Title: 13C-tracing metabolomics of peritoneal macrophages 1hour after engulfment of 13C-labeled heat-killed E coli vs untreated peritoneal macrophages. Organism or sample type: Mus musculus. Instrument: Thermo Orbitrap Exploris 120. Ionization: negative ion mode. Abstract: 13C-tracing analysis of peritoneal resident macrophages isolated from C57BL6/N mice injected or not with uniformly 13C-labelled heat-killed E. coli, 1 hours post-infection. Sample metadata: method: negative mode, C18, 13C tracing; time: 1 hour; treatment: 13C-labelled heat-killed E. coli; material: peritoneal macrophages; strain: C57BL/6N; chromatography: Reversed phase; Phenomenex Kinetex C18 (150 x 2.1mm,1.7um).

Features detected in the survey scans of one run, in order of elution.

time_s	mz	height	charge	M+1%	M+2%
135	614.358	8.1e5	-	-	-
135	535.413	7.2e5	-	-	-
135	408.269	4.2e5	-	-	-
135	814.560	3.2e5	-	-	-
135	796.651	3.1e5	-	-	-
135	342.176	2.3e5	-	-	-
135	780.594	2.0e5	-	-	-
135	314.242	1.9e5	-	-	-
135	596.348	1.5e5	-	-	-
135	772.528	1.4e5	-	-	-
135	881.519	7.8e5	1	52	-
135	632.493	6.1e5	-	-	-
135	399.275	4.7e5	-	-	-
135	599.508	3.9e5	1	43	-
135	703.598	2.8e5	-	-	-
135	505.375	2.6e5	-	-	-
135	301.129	1.8e5	-	-	-
135	475.382	1.7e5	-	-	-
135	817.579	4.2e5	-	-	-
135	521.387	2.1e5	-	-	-
135	390.294	2.1e5	-	-	-
135	472.258	2.1e5	-	-	-
135	808.513	1.9e5	-	-	-
135	365.207	1.9e5	-	-	-
135	740.635	1.7e5	-	-	-
135	88.167	8.7e5	-	-	-
135	97.328	7.7e5	-	-	-
135	812.545	7.0e5	-	-	-
135	720.497	6.2e5	1	56	-
135	221.155	6.2e5	-	-	-
135	738.508	6.1e5	1	47	-
135	765.527	5.1e5	-	-	-
135	871.691	4.3e5	1	51	-
135	418.344	4.1e5	-	-	-
135	429.333	4.0e5	-	-	-
135	88.279	3.4e5	-	-	-
135	795.648	2.5e5	-	-	-
135	677.449	2.5e5	-	-	-
135	331.140	2.3e5	-	-	-
135	641.573	2.2e5	-	-	-
135	438.253	2.2e5	-	-	-
135	160.038	2.1e5	-	-	-
135	417.322	1.8e5	-	-	-
135	199.098	1.8e5	-	-	-
135	792.639	1.6e5	-	-	-
136	725.616	8.4e5	-	-	-
136	810.529	8.2e5	-	-	-
136	764.549	7.8e5	1	48	-
136	849.538	6.7e5	1	50	-
136	837.548	6.4e5	-	-	-
136	805.502	4.2e5	-	-	-
136	698.513	4.2e5	-	-	-
136	93.725	4.0e5	-	-	-
136	753.639	3.3e5	-	-	-
136	845.611	3.2e5	-	-	-
136	527.450	2.9e5	-	-	-
136	794.644	2.4e5	-	-	-
136	93.836	2.3e5	-	-	-
136	551.362	2.2e5	-	-	-
136	173.082	2.1e5	-	-	-
136	737.536	2.1e5	-	-	-
136	763.511	2.0e5	-	-	-
136	804.613	1.8e5	-	-	-
136	798.658	1.4e5	-	-	-
136	197.155	8.4e5	-	-	-
136	397.296	3.1e5	-	-	-
136	424.274	2.9e5	-	-	-
136	561.438	2.3e5	-	-	-
136	381.260	2.1e5	-	-	-
136	674.485	2.0e5	-	-	-
136	134.047	1.9e5	-	-	-
136	736.528	1.8e5	-	-	-
136	427.190	1.8e5	-	-	-
136	253.181	1.8e5	-	-	-
136	368.193	1.6e5	-	-	-
136	451.325	1.6e5	-	-	-
136	820.550	1.5e5	-	-	-
136	221.082	1.3e5	-	-	-
136	474.388	5.7e5	-	-	-
136	613.033	3.9e5	-	-	-
136	403.325	2.6e5	-	-	-
136	217.072	2.2e5	-	-	-
136	409.296	1.9e5	-	-	-
136	519.348	1.8e5	-	-	-
137	96.615	7.8e5	-	-	-
137	688.492	5.6e5	-	-	-
137	371.280	4.1e5	-	-	-
137	822.559	4.0e5	-	-	-
137	96.727	4.0e5	-	-	-
137	839.563	3.1e5	-	-	-
137	723.610	2.7e5	-	-	-
137	217.108	2.0e5	-	-	-
137	411.312	2.0e5	-	-	-
137	802.560	1.8e5	-	-	-
137	287.114	1.7e5	-	-	-
137	702.516	1.4e5	-	-	-
137	367.269	1.2e5	-	-	-
137	355.286	4.6e5	-	-	-
137	527.253	2.5e5	-	-	-
137	815.564	2.0e5	-	-	-
